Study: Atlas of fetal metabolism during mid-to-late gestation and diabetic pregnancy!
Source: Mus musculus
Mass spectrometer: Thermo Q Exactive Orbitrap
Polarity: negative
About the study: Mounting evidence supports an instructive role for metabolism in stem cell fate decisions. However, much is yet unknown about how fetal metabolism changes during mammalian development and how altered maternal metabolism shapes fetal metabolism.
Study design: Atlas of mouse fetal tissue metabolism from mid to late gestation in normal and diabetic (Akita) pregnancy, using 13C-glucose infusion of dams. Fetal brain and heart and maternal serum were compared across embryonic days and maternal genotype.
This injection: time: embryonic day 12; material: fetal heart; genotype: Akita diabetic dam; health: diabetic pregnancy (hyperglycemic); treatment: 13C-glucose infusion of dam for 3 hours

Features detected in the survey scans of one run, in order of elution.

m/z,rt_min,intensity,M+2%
121.028,0.66,5.2e5,-
971.568,1.38,5.5e5,-
885.546,1.43,1.6e6,19
883.530,1.43,1.1e6,-
747.514,1.43,3.2e5,-
326.146,1.43,3.1e5,-
748.524,1.43,3.1e5,-
857.515,1.43,3.0e5,-
764.518,1.43,2.8e5,-
788.520,1.43,2.2e5,-
485.280,1.48,1.7e8,6
547.280,1.48,4.9e7,6
339.198,1.48,1.2e7,5
697.288,1.48,8.6e6,8
653.299,1.48,2.2e6,10
842.552,1.48,1.1e6,-
866.551,1.48,7.2e5,-
470.255,1.48,6.8e5,-
844.565,1.48,6.7e5,-
311.294,1.48,6.3e5,-
283.135,1.48,6.2e5,-
820.567,1.48,6.0e5,-
681.293,1.48,5.9e5,-
792.536,1.48,5.7e5,-
335.185,1.48,5.6e5,-
868.566,1.48,5.3e5,-
297.279,1.48,4.6e5,-
255.286,1.48,4.6e5,-
280.234,1.48,4.4e5,-
283.296,1.48,4.4e5,-
469.248,1.48,4.1e5,-
762.505,1.48,4.0e5,-
335.151,1.48,4.0e5,-
121.321,1.48,3.8e5,-
353.199,1.48,3.8e5,-
77.478,1.48,3.8e5,-
473.280,1.48,3.7e5,-
403.305,1.48,3.6e5,-
870.581,1.48,3.6e5,-
564.342,1.48,3.5e5,-
